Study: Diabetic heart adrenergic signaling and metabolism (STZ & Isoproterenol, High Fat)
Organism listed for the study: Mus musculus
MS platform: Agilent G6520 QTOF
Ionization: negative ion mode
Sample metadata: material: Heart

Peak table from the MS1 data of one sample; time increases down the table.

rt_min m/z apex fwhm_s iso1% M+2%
9.39 275.106 1.0e3 82 - -
9.39 227.201 7.8e2 12 - -
9.39 111.001 7.5e2 26 - -
9.39 877.944 6.0e2 56 - -
9.41 325.030 1.1e3 19 - -
9.41 284.267 6.8e2 46 - -
9.41 160.844 6.6e2 13 - -
9.45 180.996 5.6e2 10 - -
9.47 306.858 6.7e2 17 - -
9.49 248.895 9.3e2 40 - -
9.49 256.236 6.8e2 31 - -
9.49 177.038 6.3e2 18 - -
9.50 156.952 7.1e2 13 - -
9.52 240.882 9.6e2 54 - -
9.52 380.977 6.9e2 56 - -
9.54 208.072 9.9e2 53 - -
9.55 636.216 7.8e2 24 - -
9.57 352.861 6.4e2 41 - -
9.59 285.097 1.0e3 13 - -
9.59 120.038 8.6e2 109 - -
9.59 828.987 8.4e2 27 - -
9.59 406.160 7.2e2 87 - -
9.59 265.029 6.6e2 20 - -
9.60 182.923 6.4e2 28 - -
9.62 235.000 6.8e2 32 - -
9.62 699.496 5.7e2 36 - -
9.64 249.036 8.9e2 29 - -
9.64 156.954 6.4e2 12 - -
9.65 230.918 6.7e2 60 - -
9.65 281.250 5.8e2 5 - -
9.69 162.961 7.1e2 29 - -
9.69 294.904 6.1e2 24 - -
9.70 285.101 1.2e3 19 - -
9.70 134.973 7.8e2 49 - -
9.70 306.854 7.5e2 15 - -
9.70 330.979 5.6e2 13 - -
9.72 136.934 1.2e3 80 - -
9.72 200.890 1.1e3 102 - -
9.75 938.995 7.6e2 109 - -
9.77 304.858 1.1e3 41 - -
9.77 177.042 8.3e2 13 - -
9.80 228.932 9.9e2 42 - -
9.80 289.069 8.3e2 7 - -
9.80 208.070 7.0e2 8 - -
9.80 192.069 5.7e2 27 - -
9.82 603.960 5.6e2 22 - -
9.84 392.291 7.8e2 21 - -
9.84 180.994 6.2e2 9 - -
9.85 235.002 6.5e2 12 - -
9.87 227.202 6.4e2 25 - -
9.89 115.041 7.3e2 9 - -
9.89 195.909 6.3e2 16 - -
9.89 638.210 6.1e2 41 - -
9.90 240.884 6.9e2 12 - -
9.92 258.849 1.2e3 38 - -
9.92 177.036 6.8e2 9 - -
9.94 444.137 8.6e2 29 - -
9.94 261.057 6.5e2 17 - -
9.94 263.007 5.8e2 9 - -
9.95 176.900 7.5e2 5 - -
9.95 234.924 6.3e2 22 - -
9.97 274.053 1.1e3 48 - -
9.97 233.925 9.2e2 13 - -
9.99 152.884 1.2e3 11 - -
9.99 312.909 7.5e2 10 - -
9.99 270.798 5.9e2 10 - -
10.00 150.887 1.2e3 14 - -
10.00 233.000 1.1e3 20 - -
10.00 132.908 6.8e2 11 - -
10.00 268.800 6.7e2 16 - -
10.00 339.038 5.7e2 6 - -
10.02 367.244 8.0e2 50 - -
10.02 285.097 7.3e2 7 - -
10.04 266.804 7.5e2 17 - -
10.04 288.908 7.4e2 11 - -
10.04 154.880 5.9e2 13 - -
10.05 211.079 1.1e3 26 - -
10.07 327.027 7.4e2 40 - -
10.07 176.895 7.0e2 4 - -
10.08 275.105 8.0e2 17 - -
10.08 132.868 7.5e2 25 - -
10.08 157.124 6.3e2 9 - -
10.10 345.094 1.0e3 8 - -
10.10 711.940 7.5e2 55 - -
10.10 272.883 6.4e2 10 - -
10.12 174.060 8.9e2 9 - -
10.12 230.982 6.2e2 11 - -
10.13 304.857 9.4e2 50 - -
10.13 208.071 9.2e2 40 - -
10.13 271.100 8.3e2 42 - -
10.13 156.952 7.5e2 13 - -
10.13 176.898 7.1e2 10 - -
10.13 193.057 6.1e2 8 - -
10.15 164.979 8.0e2 48 - -
10.15 182.923 6.3e2 15 - -
10.15 134.971 5.8e2 23 - -
10.17 240.884 8.6e2 9 - -
10.17 177.040 8.0e2 15 - -
10.17 339.034 6.3e2 41 - -
10.20 233.044 9.7e2 21 - -
10.20 673.480 8.6e2 18 - -
10.23 256.856 9.7e2 4 - -
10.23 211.082 8.5e2 13 - -
10.23 294.902 6.3e2 13 - -
10.23 130.993 5.7e2 14 - -
10.25 128.034 6.0e2 17 - -
10.27 195.809 1.2e3 16 - -
10.27 421.227 8.9e2 29 - -
10.27 192.070 6.3e2 27 - -
10.27 193.055 5.7e2 11 - -
10.28 240.881 8.6e2 26 - -
10.28 98.953 7.7e2 131 - -
10.30 256.852 1.1e3 7 - -
10.30 258.850 1.0e3 19 - -
10.30 152.940 7.3e2 23 - -
10.33 228.933 8.5e2 18 - -
10.35 276.049 6.4e2 40 - -
10.35 367.246 6.4e2 9 - -
10.37 285.100 9.3e2 34 - -
10.37 304.861 7.5e2 11 - -
10.38 198.959 1.0e3 48 - -
10.38 162.961 6.0e2 32 - -
10.42 233.045 9.3e2 16 - -
10.42 444.135 7.0e2 5 - -
10.42 196.902 6.3e2 30 - -
10.43 120.040 8.3e2 19 - -
10.43 228.932 7.4e2 32 - -
10.43 240.883 6.4e2 39 - -
10.45 138.942 7.3e2 57 - -
10.45 248.894 7.2e2 10 - -
10.45 120.037 5.6e2 12 - -
10.47 156.956 6.0e2 13 - -
10.48 256.854 9.0e2 6 - -
10.50 227.202 5.7e2 29 - -
10.52 233.000 1.1e3 26 - -
10.52 673.478 6.0e2 15 - -
10.53 1017.963 9.2e2 78 - -
10.53 275.106 7.7e2 11 - -
10.55 238.886 8.3e2 43 - -
10.57 174.955 6.1e2 7 - -
10.58 256.851 1.1e3 31 - -
10.58 258.848 9.8e2 26 - -
10.58 289.067 8.2e2 10 - -
10.60 345.091 1.2e3 40 - -
10.62 331.266 8.7e2 22 - -
10.62 271.100 7.3e2 26 - -
10.63 211.081 6.4e2 14 - -
10.67 603.961 6.9e2 60 - -
10.67 180.999 5.6e2 8 - -
10.68 1122.011 7.7e2 7 - -
10.68 487.280 7.5e2 27 - -
10.68 152.938 5.8e2 13 - -
10.68 284.268 5.6e2 18 - -
10.71 233.042 9.4e2 10 - -
10.71 275.104 8.2e2 44 - -
10.73 198.957 8.5e2 59 - -
10.73 258.849 7.5e2 20 - -
10.75 636.207 6.4e2 12 - -
10.78 286.908 1.2e3 32 - -
10.80 211.078 6.7e2 19 - -
10.81 285.099 8.3e2 24 - -
10.81 134.972 6.4e2 26 - -
10.83 991.947 8.4e2 15 - -
10.83 276.053 7.4e2 7 - -
10.83 288.909 7.0e2 15 - -
10.83 329.092 6.4e2 14 - -
10.85 246.898 1.0e3 15 - -
10.85 230.984 5.8e2 10 - -
10.86 176.900 6.7e2 16 - -
10.88 470.255 6.1e2 24 - -
10.91 673.484 6.4e2 37 - -
10.93 828.990 7.1e2 75 - -
10.95 135.895 7.6e2 16 - -
10.96 200.892 6.8e2 17 - -
10.98 487.280 9.1e2 11 - -
10.98 255.823 5.7e2 8 - -
11.00 204.914 6.0e2 66 - -
11.01 233.926 7.8e2 18 - -
11.05 128.037 5.8e2 8 - -
11.06 177.040 6.8e2 15 - -
11.06 329.094 6.5e2 20 - -
11.08 196.905 6.8e2 32 - -
11.08 367.241 6.3e2 27 - -
11.11 637.209 1.1e3 156 - -
11.11 146.028 7.1e2 57 - -
11.11 331.268 7.0e2 87 - -
11.11 180.930 6.0e2 35 - -
11.11 489.284 5.6e2 10 - -
11.13 461.276 8.0e2 16 - -
11.13 515.279 6.3e2 17 - -
11.15 211.077 6.2e2 7 - -
11.18 174.952 5.7e2 17 - -
11.18 416.267 5.6e2 19 - -
11.20 176.046 1.1e3 27 - -
11.23 138.940 8.4e2 19 - -
11.23 198.892 8.1e2 8 - -
11.23 196.903 6.9e2 9 - -
11.26 173.958 7.6e2 16 - -
11.26 230.918 6.1e2 10 - -
11.28 292.891 5.8e2 19 - -
11.30 176.045 1.3e3 22 - -
11.30 198.895 8.1e2 24 - -
11.30 470.255 7.5e2 21 - -
11.31 199.805 1.1e3 68 - -
11.31 276.051 1.0e3 31 - -
11.31 432.260 7.3e2 31 - -
11.31 430.976 5.7e2 21 - -
11.33 316.064 6.7e2 34 - -
11.33 177.039 6.7e2 4 - -
11.33 603.963 6.0e2 46 - -
11.33 346.093 5.9e2 7 - -
11.35 637.215 1.0e3 8 38 -
11.35 200.889 7.0e2 23 - -
11.35 388.137 6.7e2 11 - -
11.36 192.071 6.9e2 30 - -
11.36 449.286 5.6e2 19 - -
11.38 135.895 7.9e2 66 - -
11.38 501.264 6.1e2 48 - -
11.39 234.923 1.0e3 21 - -
11.39 489.278 8.3e2 12 - -
11.39 432.267 5.9e2 17 - -
11.39 444.234 5.7e2 10 - -
11.41 461.270 9.0e2 6 - -
11.41 289.064 7.1e2 11 - -
11.43 208.070 7.2e2 11 - -
11.44 288.908 1.2e3 27 - -
11.44 447.275 8.4e2 23 - -
11.46 487.279 1.1e3 8 - -
11.48 256.238 5.6e2 13 - -
11.49 248.973 9.7e2 31 - -
11.51 329.093 1.0e3 45 - -
11.51 176.896 8.7e2 9 - -
11.51 472.254 8.6e2 13 - -
11.51 276.048 8.4e2 10 - -
11.51 275.102 7.4e2 13 - -
11.51 289.066 6.3e2 9 - -
11.53 219.847 5.8e2 37 - -
11.54 637.208 9.5e2 70 - -
11.54 939.003 6.7e2 11 - -
11.54 711.937 6.6e2 18 - -
11.54 173.955 6.1e2 5 - -
11.56 444.135 8.8e2 99 - -
11.56 388.133 7.9e2 49 - -
11.56 347.089 7.8e2 24 - -
11.58 174.060 9.7e2 24 - -
11.58 276.052 9.3e2 7 - -
11.58 415.175 5.7e2 32 - -
11.61 248.976 1.1e3 10 - -
11.61 367.242 7.7e2 38 - -
11.61 503.277 7.2e2 41 - -
11.63 461.275 7.5e2 9 - -
11.63 326.027 6.4e2 8 - -
11.64 603.958 6.7e2 11 - -
11.64 828.984 6.5e2 7 - -
11.66 515.282 8.7e2 32 - -
11.66 174.956 6.8e2 31 - -
11.66 430.974 5.6e2 19 - -
11.68 487.284 1.1e3 6 - -
11.68 488.272 6.6e2 11 - -
11.68 938.988 6.2e2 7 - -
11.68 513.291 6.0e2 16 - -
11.69 214.914 7.1e2 10 - -
11.69 233.044 7.0e2 18 - -
11.69 163.025 6.6e2 16 - -
11.69 164.837 5.7e2 28 - -
11.73 275.106 7.8e2 20 - -
11.73 195.032 6.0e2 28 - -
11.74 116.072 8.1e2 23 - -
11.76 519.109 8.5e2 13 - -
11.76 257.819 6.0e2 7 - -
11.78 519.113 9.0e2 77 - -
11.81 198.955 7.5e2 24 - -
11.83 389.128 6.7e2 22 - -
11.84 346.091 5.7e2 21 - -
11.84 463.270 5.7e2 4 - -
11.86 470.257 9.5e2 45 38 68
11.86 501.261 6.9e2 8 - -
11.86 828.989 6.5e2 33 - -
11.86 449.288 5.8e2 25 - -
11.88 214.913 6.6e2 7 - -
11.89 447.269 8.7e2 30 - -
11.89 501.267 7.2e2 21 - -
11.89 248.044 6.8e2 34 - -
11.91 317.098 6.6e2 53 - -
11.93 288.069 6.6e2 51 - -
11.93 221.841 6.2e2 17 - -
11.96 199.804 1.0e3 13 - -
11.96 486.252 5.8e2 26 - -
11.98 473.274 6.4e2 7 - -
11.98 271.101 6.1e2 24 - -
11.99 289.065 7.2e2 12 - -
12.01 176.984 1.0e3 51 - -
12.01 268.904 6.0e2 27 - -
12.02 327.026 1.2e3 103 - -
12.02 1017.963 9.9e2 82 - -
12.02 513.297 6.5e2 9 - -
12.04 501.261 7.6e2 11 - -
12.04 287.910 7.1e2 33 - -
12.06 316.062 6.2e2 40 - -
12.07 447.277 7.7e2 21 - -
12.07 581.368 7.7e2 19 - -
12.09 407.279 7.8e2 41 - -
12.09 120.037 6.8e2 8 - -
12.09 233.047 6.0e2 7 - -
12.11 248.975 8.8e2 23 - -
12.11 285.100 8.2e2 68 - -
12.11 488.279 6.3e2 21 - -
12.11 463.269 5.9e2 10 - -
12.12 331.100 8.4e2 42 - -
12.14 529.286 6.5e2 85 - -
12.16 164.835 6.2e2 12 - -
12.17 211.079 6.6e2 16 - -
12.19 444.231 6.6e2 12 - -
12.19 102.976 6.6e2 71 - -
12.21 255.823 9.2e2 32 - -
12.21 473.280 6.6e2 11 - -
12.21 297.826 6.2e2 9 - -
12.24 339.035 9.6e2 85 - -
12.24 195.906 9.6e2 53 - -
12.24 329.095 7.5e2 49 - -
12.24 138.941 6.9e2 85 - -
12.24 367.242 6.3e2 29 - -
12.26 444.133 8.1e2 19 - -
12.26 287.913 7.3e2 11 - -
12.26 938.995 7.1e2 43 - -
12.26 472.248 7.1e2 30 - -
12.26 599.232 6.0e2 21 - -
12.26 517.282 5.7e2 23 - -
12.27 199.805 1.1e3 71 - -
12.27 120.039 8.2e2 24 - -
12.27 513.291 7.0e2 29 - -
12.29 192.070 6.2e2 45 - -
12.31 263.008 7.6e2 19 - -
12.31 211.077 7.2e2 10 - -
12.31 513.295 5.7e2 9 - -
12.31 93.035 5.7e2 28 - -
12.37 449.287 8.1e2 27 - -
12.37 233.047 6.7e2 23 - -
12.39 274.879 6.9e2 22 - -
12.39 673.365 6.7e2 12 - -
12.39 661.366 5.6e2 39 - -
12.42 407.279 1.3e3 32 - -
12.42 489.279 1.2e3 39 - -
12.42 347.092 1.1e3 79 - -
12.42 116.072 5.8e2 12 - -
12.44 463.268 8.1e2 8 - -
12.44 195.032 8.0e2 41 - -
12.44 310.900 5.9e2 11 - -
12.46 275.107 6.0e2 23 - -
12.47 271.103 6.8e2 14 - -
12.47 208.072 6.3e2 11 - -
12.49 388.133 7.4e2 29 - -
12.49 727.360 6.2e2 33 - -
12.49 134.972 5.6e2 7 - -
12.51 503.275 1.0e3 74 - -
12.51 263.008 6.7e2 8 - -
12.52 515.281 1.1e3 26 - -
12.52 435.280 6.3e2 15 - -
12.52 172.831 6.0e2 75 - -
12.54 444.241 6.2e2 19 - -
12.57 195.904 9.2e2 4 - -
12.57 472.252 7.2e2 8 - -
12.57 473.280 6.7e2 10 - -
12.57 192.068 5.9e2 10 - -
12.59 327.022 1.1e3 5 - -
12.59 432.268 7.7e2 10 - -
12.59 289.069 7.6e2 8 - -
12.59 248.047 6.1e2 27 - -
12.61 636.219 6.1e2 22 - -
12.61 435.275 5.9e2 8 - -
12.62 248.975 8.9e2 21 - -
12.64 211.081 7.6e2 9 - -
12.64 289.065 6.7e2 15 - -
12.64 432.261 6.6e2 5 - -
12.65 711.942 8.1e2 191 - -
12.67 291.099 6.0e2 8 - -
12.69 209.934 6.5e2 22 - -
12.70 472.242 6.2e2 17 - -
12.72 326.025 6.2e2 8 - -
12.74 174.061 9.8e2 20 - -
12.75 188.943 5.9e2 10 - -
12.77 327.027 9.6e2 29 - -
12.77 519.112 6.4e2 9 - -
12.79 249.038 1.2e3 55 - -
12.79 488.276 7.0e2 53 - -
12.80 174.057 7.0e2 11 - -
12.80 263.007 6.7e2 15 - -
12.80 391.285 6.1e2 18 - -
12.82 405.158 1.1e3 75 - -
12.82 1159.992 9.1e2 216 - -
12.82 501.268 8.2e2 47 44 -
12.82 250.981 7.2e2 61 - -
12.82 146.029 6.3e2 43 - -
12.84 120.039 7.7e2 15 - -
12.84 501.260 6.8e2 9 - -
12.84 517.283 6.2e2 15 - -
12.85 470.258 1.0e3 50 - -
12.85 347.088 8.7e2 13 - -
12.85 416.269 7.7e2 71 - -
12.85 161.843 6.4e2 18 - -
